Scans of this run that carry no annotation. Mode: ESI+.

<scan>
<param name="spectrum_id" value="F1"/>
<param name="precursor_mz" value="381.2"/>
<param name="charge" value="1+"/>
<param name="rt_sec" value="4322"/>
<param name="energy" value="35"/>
<mass>363.3</mass>
<ab>999</ab>
</scan>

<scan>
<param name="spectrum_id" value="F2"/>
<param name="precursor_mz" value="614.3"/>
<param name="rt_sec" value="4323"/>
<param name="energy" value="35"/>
<mass>596.4 597.4 576.6 594.0 592.1 582.4 568.1 496.3 307.4 477.2 444.3 562.5 368.4 551.8 500.3 482.2 472.4 547.2 405.3 252.2 598.3 326.4 579.4 550.3 397.8 314.2 323.2 554.3</mass>
<ab>999 278 255 235 226 220 215 206 198 195 183 170 169 168 148 128 127 123 113 111 106 102 101 92 91 90 87 83</ab>
</scan>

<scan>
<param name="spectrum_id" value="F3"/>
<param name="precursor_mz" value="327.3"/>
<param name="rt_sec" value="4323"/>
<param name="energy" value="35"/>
<mass>310.3 309.2</mass>
<ab>999 404</ab>
</scan>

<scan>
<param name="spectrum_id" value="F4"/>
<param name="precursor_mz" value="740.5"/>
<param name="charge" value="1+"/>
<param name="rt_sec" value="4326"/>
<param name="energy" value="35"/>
<mass>599.5</mass>
<ab>999</ab>
</scan>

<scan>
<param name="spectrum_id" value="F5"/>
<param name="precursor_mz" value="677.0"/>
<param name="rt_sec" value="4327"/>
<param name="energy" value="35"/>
<mass>630.1 653.5 659.4 658.4 619.8 489.6 617.5 630.8 471.1 394.3 495.5 239.4 453.3 641.5 460.9 662.9 547.3 283.0 558.5 661.6 310.5 330.3 518.6 555.7 486.2 469.3 455.1 359.4</mass>
<ab>999 844 717 540 480 473 443 359 303 291 290 253 250 250 247 246 242 239 238 232 218 206 201 197 190 189 186 182</ab>
</scan>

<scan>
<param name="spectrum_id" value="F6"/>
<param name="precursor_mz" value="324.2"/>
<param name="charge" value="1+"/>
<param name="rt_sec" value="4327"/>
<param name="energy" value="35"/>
<mass>268.2</mass>
<ab>999</ab>
</scan>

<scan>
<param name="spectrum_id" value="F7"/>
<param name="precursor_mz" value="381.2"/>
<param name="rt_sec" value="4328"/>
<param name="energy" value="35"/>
<mass>363.3 321.3</mass>
<ab>999 45</ab>
</scan>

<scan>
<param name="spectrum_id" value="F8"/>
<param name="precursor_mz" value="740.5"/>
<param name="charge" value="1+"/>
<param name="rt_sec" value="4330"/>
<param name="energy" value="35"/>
<mass>599.5</mass>
<ab>999</ab>
</scan>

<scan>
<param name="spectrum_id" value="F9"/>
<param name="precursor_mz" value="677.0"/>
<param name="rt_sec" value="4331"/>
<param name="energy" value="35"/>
<mass>658.6 659.4 420.3 255.1 411.2 496.5 335.2 349.0 472.9 616.7 589.6 648.6 603.6 384.5 469.4 516.5 321.1 457.3 243.0 494.2 555.8 647.8 279.8 459.6 369.4 676.7 632.6 591.3</mass>
<ab>999 473 352 329 325 276 262 232 207 191 190 182 170 160 150 147 146 144 143 135 131 131 129 126 125 119 117 114</ab>
</scan>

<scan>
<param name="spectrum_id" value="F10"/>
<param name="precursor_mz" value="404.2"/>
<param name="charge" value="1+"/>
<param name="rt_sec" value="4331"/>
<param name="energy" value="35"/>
<mass>387.1 386.0 355.3 341.1 337.2</mass>
<ab>999 191 108 67 47</ab>
</scan>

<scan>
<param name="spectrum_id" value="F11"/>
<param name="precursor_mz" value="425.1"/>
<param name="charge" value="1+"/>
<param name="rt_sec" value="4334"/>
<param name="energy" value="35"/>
<mass>407.3 406.4 367.1 365.2 311.1 379.4 389.5 366.3 235.1 351.4 378.3 195.1 336.1 181.1 339.3 337.2 237.1 267.1 221.0 265.2 388.9 176.9 395.4 363.3 305.2 352.6 251.1 291.2</mass>
<ab>999 679 422 307 302 295 241 237 191 187 174 173 171 165 160 154 148 146 137 131 124 120 113 112 106 102 99 98</ab>
</scan>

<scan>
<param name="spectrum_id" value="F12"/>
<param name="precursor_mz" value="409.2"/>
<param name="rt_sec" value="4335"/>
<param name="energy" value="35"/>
<mass>289.1 390.4 391.2 351.4 379.2 332.8 315.3 293.1 277.2 349.3 321.2 367.1 123.1 195.2</mass>
<ab>999 559 404 160 120 92 86 76 54 53 43 42 42 40</ab>
</scan>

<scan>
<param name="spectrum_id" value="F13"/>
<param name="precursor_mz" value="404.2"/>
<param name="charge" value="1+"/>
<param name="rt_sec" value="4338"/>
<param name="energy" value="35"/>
<mass>387.0</mass>
<ab>999</ab>
</scan>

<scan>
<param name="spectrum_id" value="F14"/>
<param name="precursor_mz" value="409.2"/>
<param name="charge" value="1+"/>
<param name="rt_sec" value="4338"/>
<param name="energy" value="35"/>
<mass>289.2 390.4 391.4 351.2 379.2 229.1 288.6 349.3 293.7 291.2</mass>
<ab>999 360 300 123 116 92 59 57 55 50</ab>
</scan>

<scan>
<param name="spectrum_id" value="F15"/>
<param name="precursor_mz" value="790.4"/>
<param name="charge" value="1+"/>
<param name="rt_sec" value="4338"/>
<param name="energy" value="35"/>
<mass>772.7 622.7 731.5 641.6 771.6 337.5 636.6 577.6 753.8 433.5 729.3 485.5 629.1 672.5 660.5 591.3 527.6 517.2 408.3 716.1 441.3 755.4 657.7 536.3 422.1 718.6 437.3 567.4</mass>
<ab>999 525 449 423 396 387 345 336 323 321 314 282 270 269 262 220 219 200 171 165 164 164 163 161 161 158 158 155</ab>
</scan>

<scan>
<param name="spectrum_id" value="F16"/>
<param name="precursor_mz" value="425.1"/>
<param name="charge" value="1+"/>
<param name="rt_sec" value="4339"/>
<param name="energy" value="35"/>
<mass>407.3 365.3 406.4 415.7 367.3 237.0 307.3 350.6 323.2 371.2 291.1 295.0 223.2 389.7 184.9 283.1 351.3 336.4 361.3 325.4 305.1 244.9 388.9 297.3 279.4 364.1 285.0 293.9</mass>
<ab>999 857 792 680 374 361 331 280 279 232 227 226 215 209 201 196 195 194 184 169 168 162 158 145 143 140 138 135</ab>
</scan>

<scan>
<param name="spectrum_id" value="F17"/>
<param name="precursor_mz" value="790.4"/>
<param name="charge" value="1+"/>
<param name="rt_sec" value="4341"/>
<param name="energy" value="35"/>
<mass>771.4 727.5 601.6 404.2 655.8 409.1 746.6 403.1 714.4 397.2 755.7 584.2 503.2 590.9 753.2 483.7 281.2 731.4 676.1 409.8 507.3 544.5 387.2 734.4 436.6 345.2 643.1 726.2</mass>
<ab>999 943 464 411 353 348 343 338 317 292 288 284 283 274 259 247 238 231 215 201 193 183 171 169 158 152 152 147</ab>
</scan>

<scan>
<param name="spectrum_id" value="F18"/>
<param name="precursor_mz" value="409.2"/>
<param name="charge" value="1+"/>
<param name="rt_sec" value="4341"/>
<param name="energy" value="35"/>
<mass>289.1 391.3 390.5 379.1 229.2 245.1 290.2 295.9 349.3</mass>
<ab>999 333 118 92 69 54 48 42 42</ab>
</scan>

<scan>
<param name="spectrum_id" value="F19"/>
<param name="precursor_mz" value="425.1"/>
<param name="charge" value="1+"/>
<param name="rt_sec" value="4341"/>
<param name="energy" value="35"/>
<mass>407.3 365.2 268.1 406.3 347.2 379.4 305.3 367.4 380.6 235.1 237.9 353.4 370.9 249.1 269.1 181.2 327.3 283.3 362.2 414.1 207.3 317.1 247.2 381.4 303.1 277.4 195.9 394.4</mass>
<ab>999 565 417 406 295 260 247 242 231 219 210 206 200 186 165 157 157 155 138 130 126 124 123 116 114 110 109 101</ab>
</scan>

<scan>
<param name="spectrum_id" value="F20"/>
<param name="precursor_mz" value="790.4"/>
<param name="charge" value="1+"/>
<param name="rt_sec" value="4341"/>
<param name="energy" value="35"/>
<mass>773.6 411.0 631.3 712.0 591.4 597.7 527.6 473.3 672.6 415.3 291.2 761.8 693.4 596.2 553.5 423.1 632.9 744.6 596.9 722.8 710.8 604.3 629.6 403.4 405.2 687.5 409.3 759.2</mass>
<ab>999 481 434 412 359 346 318 315 314 311 310 306 305 265 223 206 190 160 142 142 141 137 133 133 125 123 111 98</ab>
</scan>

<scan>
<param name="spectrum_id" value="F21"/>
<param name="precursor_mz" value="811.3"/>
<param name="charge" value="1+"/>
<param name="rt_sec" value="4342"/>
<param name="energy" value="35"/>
<mass>792.1 707.8 481.2 622.4 755.5 719.6 710.9 744.4 668.5 746.4 669.6 793.6 764.7 727.9 412.5 485.3 493.4 649.4 772.0 693.2 718.6 625.3 282.2 327.5 677.4 425.0 648.5 723.3</mass>
<ab>999 756 530 471 425 373 354 351 337 310 299 291 286 270 266 265 259 245 242 239 229 221 212 204 177 169 169 160</ab>
</scan>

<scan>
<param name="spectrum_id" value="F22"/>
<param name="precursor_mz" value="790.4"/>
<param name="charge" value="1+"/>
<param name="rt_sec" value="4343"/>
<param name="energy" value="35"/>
<mass>754.1 404.1 761.4 771.5 772.4 652.3 578.1 403.3 409.3 659.4 730.2 492.2 693.5 790.0 596.3 415.6 597.5 711.5 584.5 475.2 423.6 339.1 552.7 673.5 457.1 610.1 439.5 520.6</mass>
<ab>999 869 810 772 738 583 512 509 474 446 421 403 401 352 316 300 295 275 274 272 249 230 219 219 214 214 209 205</ab>
</scan>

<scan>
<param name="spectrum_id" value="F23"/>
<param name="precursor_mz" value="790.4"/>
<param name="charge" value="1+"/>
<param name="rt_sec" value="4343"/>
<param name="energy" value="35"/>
<mass>771.9 501.4 391.5 727.4 456.5 647.1 738.7 772.8 753.1 733.7 577.8 535.3 737.2 457.8 735.0 485.2 703.1 591.5 273.1 479.3 519.4 759.7 371.0 441.6 543.4 485.9 645.4 732.3</mass>
<ab>999 490 369 315 313 272 267 263 248 227 220 219 214 197 195 180 177 171 152 149 145 137 108 103 94 90 84 84</ab>
</scan>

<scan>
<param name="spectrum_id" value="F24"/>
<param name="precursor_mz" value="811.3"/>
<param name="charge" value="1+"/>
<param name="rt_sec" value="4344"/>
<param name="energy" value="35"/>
<mass>766.8 711.3 638.4 624.6 768.7 421.4 515.1 677.1 725.2 750.7 783.6 702.1 574.2 445.4 365.1 723.4 425.4 794.3 775.4 612.1 520.7 665.6 392.1 417.5 519.6 666.7 300.3 547.1</mass>
<ab>999 573 480 434 331 295 275 249 223 219 215 206 198 192 179 168 166 161 161 157 152 135 127 111 110 108 106 100</ab>
</scan>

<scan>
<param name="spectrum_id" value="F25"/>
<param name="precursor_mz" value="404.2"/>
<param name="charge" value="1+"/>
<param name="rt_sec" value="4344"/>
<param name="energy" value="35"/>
<mass>388.2 387.5</mass>
<ab>999 222</ab>
</scan>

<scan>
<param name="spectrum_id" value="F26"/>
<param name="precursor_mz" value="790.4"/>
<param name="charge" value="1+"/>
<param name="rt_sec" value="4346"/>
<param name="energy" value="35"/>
<mass>773.2 733.4 676.1 761.3 653.5 775.0 491.4 479.6 300.2 752.6 732.3 463.5 222.9 439.4 697.6 535.1 275.2 420.9 459.6 389.0 731.6 750.0 344.1 357.2 730.9 659.2 755.9 591.0</mass>
<ab>999 645 452 235 230 201 198 191 168 145 138 130 128 120 118 117 116 114 102 100 91 90 83 82 79 79 70 69</ab>
</scan>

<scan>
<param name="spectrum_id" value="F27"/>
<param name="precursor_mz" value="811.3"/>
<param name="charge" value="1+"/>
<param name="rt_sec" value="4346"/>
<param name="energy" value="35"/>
<mass>744.8 567.2 393.4 523.5 425.4 591.4 366.9 405.2 629.1 617.3 722.7 675.4 775.3 424.5 329.4 793.3 535.5 749.0 708.1 471.9 551.0 271.4 633.5 359.1 515.1 377.2 403.4 300.8</mass>
<ab>999 643 624 561 556 439 432 431 392 380 370 363 331 261 241 220 220 210 205 202 199 187 186 185 180 148 140 132</ab>
</scan>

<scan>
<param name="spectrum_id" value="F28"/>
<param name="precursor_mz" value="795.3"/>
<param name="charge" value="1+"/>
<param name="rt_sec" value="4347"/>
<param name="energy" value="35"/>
<mass>409.3</mass>
<ab>999</ab>
</scan>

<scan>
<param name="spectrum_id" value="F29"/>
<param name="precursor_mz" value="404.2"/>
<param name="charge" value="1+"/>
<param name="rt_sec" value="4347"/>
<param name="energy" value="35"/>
<mass>388.1</mass>
<ab>999</ab>
</scan>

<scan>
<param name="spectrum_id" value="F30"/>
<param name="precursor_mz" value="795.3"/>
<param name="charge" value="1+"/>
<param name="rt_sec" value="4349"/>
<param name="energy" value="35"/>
<mass>409.3</mass>
<ab>999</ab>
</scan>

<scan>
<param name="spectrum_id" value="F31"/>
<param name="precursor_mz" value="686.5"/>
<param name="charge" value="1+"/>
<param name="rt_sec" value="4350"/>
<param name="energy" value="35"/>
<mass>300.3 270.3 387.2 282.4</mass>
<ab>999 80 79 45</ab>
</scan>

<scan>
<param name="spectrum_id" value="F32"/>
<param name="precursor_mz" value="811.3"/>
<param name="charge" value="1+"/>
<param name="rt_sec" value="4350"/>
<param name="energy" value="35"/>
<mass>425.1 376.3 616.1 650.9 763.7 632.0 742.4 411.3 754.6 745.0 765.9 776.3 709.7 520.3 725.4 784.8 516.2 811.4 443.1 658.3 548.5 681.7 739.4 577.4 792.2 361.4 647.3 621.4</mass>
<ab>999 990 939 910 839 826 773 753 690 660 600 592 580 566 551 479 471 457 451 450 422 412 409 385 384 375 365 351</ab>
</scan>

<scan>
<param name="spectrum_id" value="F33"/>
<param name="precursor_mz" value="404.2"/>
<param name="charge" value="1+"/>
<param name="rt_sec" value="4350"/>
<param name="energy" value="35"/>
<mass>388.0</mass>
<ab>999</ab>
</scan>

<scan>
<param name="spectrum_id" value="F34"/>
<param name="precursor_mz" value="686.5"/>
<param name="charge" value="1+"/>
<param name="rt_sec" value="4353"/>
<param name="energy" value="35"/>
<mass>300.3 387.2 270.3 282.3</mass>
<ab>999 92 66 43</ab>
</scan>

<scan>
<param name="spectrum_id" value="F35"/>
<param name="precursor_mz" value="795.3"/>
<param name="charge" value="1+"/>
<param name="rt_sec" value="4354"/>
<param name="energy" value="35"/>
<mass>409.3</mass>
<ab>999</ab>
</scan>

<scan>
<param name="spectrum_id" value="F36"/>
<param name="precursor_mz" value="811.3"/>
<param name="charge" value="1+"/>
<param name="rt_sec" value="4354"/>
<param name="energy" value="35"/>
<mass>794.6 749.6 425.2 753.7 737.2 679.3 551.9 725.5 461.4 736.4 423.2 457.4 426.3 602.4 668.0 793.6 780.8 497.5 765.4 682.0 755.8 464.8 650.6 778.4 724.8 448.4 505.5 477.0</mass>
<ab>999 963 919 789 770 745 676 676 657 653 618 601 551 550 541 541 511 492 473 460 353 349 341 340 329 322 320 281</ab>
</scan>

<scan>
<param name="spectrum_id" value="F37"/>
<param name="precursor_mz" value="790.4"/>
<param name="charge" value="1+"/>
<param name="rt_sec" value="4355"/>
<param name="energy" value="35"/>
<mass>626.3 650.0 774.5 756.1 466.5 515.7 452.6 385.3 568.4 437.6 543.4 641.3 490.2 473.2 436.1 491.3 407.4 372.0 610.1 269.4 542.7 732.6 667.5 731.6 507.7 751.6 496.2 465.1</mass>
<ab>999 468 424 413 383 328 322 313 300 298 256 244 238 219 217 204 187 182 163 154 153 150 137 115 98 86 75 70</ab>
</scan>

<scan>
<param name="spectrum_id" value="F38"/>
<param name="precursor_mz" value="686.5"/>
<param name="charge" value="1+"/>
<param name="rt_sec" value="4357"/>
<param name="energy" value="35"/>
<mass>300.3 387.2 270.4 282.4</mass>
<ab>999 82 64 46</ab>
</scan>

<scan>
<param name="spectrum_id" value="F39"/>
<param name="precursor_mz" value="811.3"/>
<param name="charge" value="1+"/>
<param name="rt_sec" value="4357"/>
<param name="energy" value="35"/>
<mass>751.3 647.3 793.4 770.2 662.6 776.3 716.7 792.3 365.4 803.1 570.8 766.1 752.1 730.4 452.1 622.3 308.1 453.6 671.6 765.5 655.3 707.9 409.2 529.6 414.9 468.2 723.7 455.4</mass>
<ab>999 754 679 658 593 562 433 411 371 336 281 270 269 215 209 209 186 184 178 178 172 172 159 144 130 130 130 112</ab>
</scan>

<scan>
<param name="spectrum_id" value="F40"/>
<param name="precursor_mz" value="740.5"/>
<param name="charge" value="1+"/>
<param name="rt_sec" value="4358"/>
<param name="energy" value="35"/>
<mass>599.5</mass>
<ab>999</ab>
</scan>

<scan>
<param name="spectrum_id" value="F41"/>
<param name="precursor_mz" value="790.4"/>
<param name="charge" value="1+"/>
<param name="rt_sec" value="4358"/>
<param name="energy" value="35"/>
<mass>701.3 756.2 738.1 562.8 702.0 775.2 567.0 519.8 255.9 495.5 686.8 592.1 533.4 351.2 482.7 776.3 745.8 327.4 759.8 490.8 670.5 406.3 754.4 681.3 550.4 387.2 531.5 425.7</mass>
<ab>999 751 687 650 643 614 592 492 483 483 443 424 422 375 361 321 311 298 273 260 253 246 243 237 219 199 185 178</ab>
</scan>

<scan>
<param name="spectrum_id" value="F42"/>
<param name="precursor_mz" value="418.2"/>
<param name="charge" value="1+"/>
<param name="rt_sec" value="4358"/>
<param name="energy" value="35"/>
<mass>387.1 281.1 369.3 267.1</mass>
<ab>999 74 61 47</ab>
</scan>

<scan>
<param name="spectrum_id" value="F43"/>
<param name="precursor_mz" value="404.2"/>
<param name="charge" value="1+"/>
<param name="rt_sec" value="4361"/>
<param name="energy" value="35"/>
<mass>387.0</mass>
<ab>999</ab>
</scan>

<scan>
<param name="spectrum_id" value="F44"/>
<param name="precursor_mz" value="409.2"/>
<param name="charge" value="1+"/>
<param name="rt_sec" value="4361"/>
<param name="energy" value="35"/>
<mass>289.2 391.4 390.5 351.3 379.3 317.4 349.1 290.3 333.6</mass>
<ab>999 232 195 82 77 75 75 54 48</ab>
</scan>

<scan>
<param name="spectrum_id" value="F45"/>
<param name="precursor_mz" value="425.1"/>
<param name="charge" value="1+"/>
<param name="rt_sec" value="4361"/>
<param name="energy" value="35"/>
<mass>407.3 406.4 367.3 389.4 365.2 237.1 351.3 267.1 297.0 307.6 363.1 393.7 264.8 327.0 265.4 396.9 309.2 335.0 283.4 168.0 319.1 195.1 228.1 350.3 197.0 298.1 381.0 311.1</mass>
<ab>999 698 488 335 294 285 277 274 229 228 206 188 187 177 176 164 149 135 131 130 125 123 118 103 103 103 102 99</ab>
</scan>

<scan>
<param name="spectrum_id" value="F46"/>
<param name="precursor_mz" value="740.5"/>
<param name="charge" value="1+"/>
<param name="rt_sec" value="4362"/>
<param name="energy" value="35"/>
<mass>599.6 599.0</mass>
<ab>999 53</ab>
</scan>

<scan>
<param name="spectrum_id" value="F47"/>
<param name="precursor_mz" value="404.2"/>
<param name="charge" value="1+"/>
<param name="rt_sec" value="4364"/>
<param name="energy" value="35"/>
<mass>387.0</mass>
<ab>999</ab>
</scan>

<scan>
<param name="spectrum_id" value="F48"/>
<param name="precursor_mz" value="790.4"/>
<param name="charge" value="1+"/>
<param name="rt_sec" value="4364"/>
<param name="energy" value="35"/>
<mass>453.5 601.3 788.6 518.1 788.0 562.4 531.7 397.3 599.2 771.6 604.3 266.9 748.0 746.3 558.4 574.4 636.3 621.7 341.3 729.9 468.2 584.3 715.3 237.3 772.3 592.9 427.3 510.2</mass>
<ab>999 579 409 394 376 369 341 340 327 326 315 314 283 275 274 269 267 259 258 254 229 226 216 215 208 206 205 171</ab>
</scan>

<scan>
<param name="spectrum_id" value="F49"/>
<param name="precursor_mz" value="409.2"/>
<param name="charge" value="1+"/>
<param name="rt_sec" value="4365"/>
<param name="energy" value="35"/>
<mass>289.2 391.4 390.4 379.2 251.0 349.2 332.5 237.1 373.3 257.1 295.2 321.1 392.2</mass>
<ab>999 303 275 124 116 85 71 66 61 56 52 44 40</ab>
</scan>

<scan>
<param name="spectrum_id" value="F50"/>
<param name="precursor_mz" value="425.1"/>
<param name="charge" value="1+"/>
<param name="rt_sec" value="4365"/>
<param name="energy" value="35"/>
<mass>407.3 351.0 293.0 307.2 337.2 367.2 265.2 223.1 393.4 365.3 303.0 349.4 366.3 252.6 370.7 327.3 237.2 379.3 415.2 181.1 277.3 401.6 273.3 305.3 253.3 406.2 136.8 233.4</mass>
<ab>999 554 293 262 194 191 186 185 183 177 161 144 137 135 135 134 130 126 118 101 100 99 93 92 90 87 83 82</ab>
</scan>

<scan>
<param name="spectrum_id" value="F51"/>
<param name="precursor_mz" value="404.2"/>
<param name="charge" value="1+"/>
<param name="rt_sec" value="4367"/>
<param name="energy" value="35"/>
<mass>387.1</mass>
<ab>999</ab>
</scan>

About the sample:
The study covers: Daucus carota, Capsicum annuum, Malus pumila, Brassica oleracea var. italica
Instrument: LTQ-FT (Thermo Fisher Scientific)
Run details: isolate: KDRI2022_SE62_KP001; tissue: fruit; organism: Malus pumila
Title: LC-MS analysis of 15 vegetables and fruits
